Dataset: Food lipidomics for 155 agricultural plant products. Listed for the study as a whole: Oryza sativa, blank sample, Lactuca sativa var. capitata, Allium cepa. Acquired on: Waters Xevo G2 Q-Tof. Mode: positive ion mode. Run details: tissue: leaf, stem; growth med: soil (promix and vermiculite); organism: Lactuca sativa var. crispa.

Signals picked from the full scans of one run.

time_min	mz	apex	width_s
6.79	708.653	8.6e2	4
6.79	862.687	6.3e2	2
6.79	844.609	4.9e2	3
6.79	783.576	4.7e2	7
6.79	806.545	3.2e2	1
6.79	129.103	3.1e2	4
6.79	1058.772	3.0e2	3
6.79	756.543	9.9e2	7
6.79	780.539	7.4e2	5
6.79	1058.804	5.2e2	4
6.79	125.107	3.4e2	4
6.79	845.681	3.0e2	6
6.80	429.371	4.8e2	3
6.80	1460.943	4.4e2	2
6.80	674.636	4.3e2	3
6.80	594.467	4.0e2	4
6.80	863.701	3.9e2	1
6.80	780.552	9.5e2	15
6.80	688.484	6.4e2	11
6.80	786.589	3.8e2	3
6.80	856.516	3.7e2	4
6.80	1055.825	3.5e2	2
6.80	142.123	2.9e2	4
6.80	751.638	2.9e2	3
6.81	170.128	8.3e2	2
6.81	758.583	6.4e2	3
6.81	149.937	5.2e2	2
6.81	874.729	4.1e2	4
6.81	712.469	4.1e2	5
6.81	909.518	3.0e2	5
6.81	681.594	2.8e2	3
6.82	700.661	6.5e2	3
6.82	1445.936	5.6e2	3
6.82	594.570	4.6e2	5
6.82	279.155	3.4e2	4
6.83	1465.001	1.2e3	4
6.83	873.568	1.1e3	7
6.83	855.529	7.1e2	5
6.83	857.517	6.4e2	5
6.83	1448.971	5.0e2	8
6.83	1461.950	4.9e2	7
6.85	906.048	7.7e2	4
6.85	1447.937	4.3e2	10
6.86	648.629	1.3e3	5
6.86	952.280	1.2e3	6
6.86	1034.820	8.8e2	7
6.86	907.522	5.5e2	7
6.86	901.036	4.0e2	4
6.86	715.526	3.3e2	7
6.86	760.574	2.8e2	5
6.88	631.592	1.3e3	7
6.88	715.508	5.1e2	6
6.88	713.497	4.9e2	10
6.88	873.629	4.7e2	6
6.88	812.626	4.1e2	9
6.88	1078.852	3.9e2	5
6.88	597.481	3.6e2	12
6.88	696.638	3.4e2	9
6.88	338.344	3.4e2	12
6.89	681.610	1.3e3	5
6.89	923.690	7.4e2	5
6.89	970.537	7.1e2	5
6.89	392.290	6.2e2	5
6.89	785.565	4.5e2	5
6.89	551.420	3.9e2	5
6.91	486.765	1.0e3	4
6.91	595.487	7.7e2	9
6.91	190.959	6.2e2	10
6.91	901.536	5.8e2	8
6.91	972.491	3.9e2	5
6.91	665.426	3.5e2	5
6.91	615.588	3.0e2	8
6.93	603.569	1.2e3	6
6.93	900.734	8.7e2	3
6.93	594.583	4.8e2	9
6.93	972.539	4.4e2	5
6.93	599.508	4.0e2	3
6.94	536.514	1.1e3	2
6.94	149.932	6.4e2	9
6.94	616.604	4.0e2	2
6.95	564.582	1.7e3	3
6.95	1011.866	5.1e2	6
6.95	626.645	4.3e2	4
6.95	857.528	3.6e2	6
6.95	899.724	1.1e3	16
6.95	575.503	5.6e2	2
6.95	552.529	5.0e2	4
6.95	604.564	4.9e2	3
6.95	924.751	4.9e2	6
6.95	892.523	4.3e2	2
6.95	619.552	4.0e2	3
6.95	858.730	3.9e2	1
6.95	658.614	3.6e2	1
6.95	297.250	3.5e2	2
6.95	1446.942	2.8e2	10
6.96	747.591	9.7e2	2
6.96	922.687	7.1e2	7
6.96	595.475	6.7e2	2
6.96	564.550	6.6e2	5
6.96	589.590	6.0e2	1
6.96	606.617	5.6e2	4
6.96	873.720	4.2e2	2
6.96	323.331	3.9e2	2
6.96	207.160	3.4e2	5
6.96	893.534	9.0e2	3
6.96	756.557	8.9e2	3
6.96	713.484	6.3e2	4
6.96	549.525	5.2e2	4
6.96	716.522	4.9e2	3
6.96	808.548	4.8e2	10
6.96	638.624	4.2e2	2
6.96	688.512	3.0e2	4
6.96	781.558	2.8e2	4
6.97	519.510	9.1e2	4
6.97	782.570	8.9e2	9
6.97	732.671	6.7e2	2
6.97	1447.975	5.7e2	4
6.97	697.493	5.3e2	2
6.97	785.534	3.7e2	2
6.97	903.037	3.4e2	8
6.97	886.743	1.2e3	4
6.97	657.616	8.2e2	10
6.97	873.697	7.4e2	1
6.97	877.709	5.1e2	2
6.97	846.295	4.9e2	2
6.97	924.773	3.7e2	3
6.97	171.152	3.5e2	7
6.97	596.601	1.0e3	2
6.97	784.577	6.7e2	2
6.97	579.576	5.7e2	3
6.97	783.560	5.0e2	13
6.97	1449.942	4.9e2	2
6.97	760.573	4.8e2	3
6.97	1467.972	4.1e2	5
6.97	842.604	3.0e2	2
6.98	1465.992	1.5e3	10
6.98	568.417	5.2e2	2
6.98	625.635	4.6e2	3
6.98	731.675	8.8e2	2
6.98	871.706	7.7e2	4
6.98	716.511	6.8e2	3
6.98	608.616	5.0e2	2
6.98	895.538	3.8e2	3
6.98	1469.942	3.4e2	5
6.98	723.644	3.3e2	1
6.99	756.541	8.4e2	3
6.99	580.570	8.0e2	1
6.99	697.456	2.9e2	12
6.99	768.702	9.8e2	2
6.99	624.625	8.0e2	4
6.99	589.584	6.1e2	3
6.99	655.646	6.0e2	3
6.99	874.735	4.0e2	2
6.99	680.683	3.9e2	2
6.99	639.634	3.4e2	5
7.00	1465.977	1.4e3	3
7.00	551.424	6.8e2	8
7.00	864.794	5.8e2	4
7.00	901.739	3.7e2	1
7.00	785.554	3.0e2	3
7.00	893.549	7.6e2	3
7.00	759.564	7.0e2	6
7.00	844.602	5.9e2	2
7.00	695.469	4.9e2	1
7.00	520.519	4.7e2	4
7.00	599.498	2.9e2	2
7.00	167.038	2.9e2	2
7.01	607.596	1.5e3	4
7.01	391.287	1.3e3	10
7.01	900.752	1.2e3	3
7.01	149.024	7.7e2	19
7.01	846.282	6.9e2	1
7.01	553.445	6.0e2	1
7.01	688.477	5.3e2	4
7.01	590.590	4.5e2	1
7.01	1468.953	3.4e2	3
7.01	619.606	9.8e2	2
7.01	551.418	9.6e2	2
7.01	784.547	9.0e2	3
7.01	628.562	7.3e2	2
7.01	1462.981	6.5e2	2
7.01	552.423	6.0e2	3
7.01	553.437	4.6e2	2
7.01	625.626	4.6e2	2
7.01	425.801	4.5e2	11
7.01	800.748	3.7e2	2
7.01	786.603	3.6e2	10
7.01	913.751	3.4e2	2
7.01	787.584	2.9e2	5
7.01	896.700	2.8e2	3
7.01	190.959	6.6e2	6
7.01	608.595	5.9e2	3
7.01	885.554	4.0e2	2
7.02	712.485	1.3e3	21
7.02	619.592	1.0e3	3
7.02	170.129	8.4e2	8
7.02	537.431	7.8e2	3
7.02	596.486	5.3e2	9
7.02	565.561	4.7e2	8
7.02	697.472	4.6e2	3
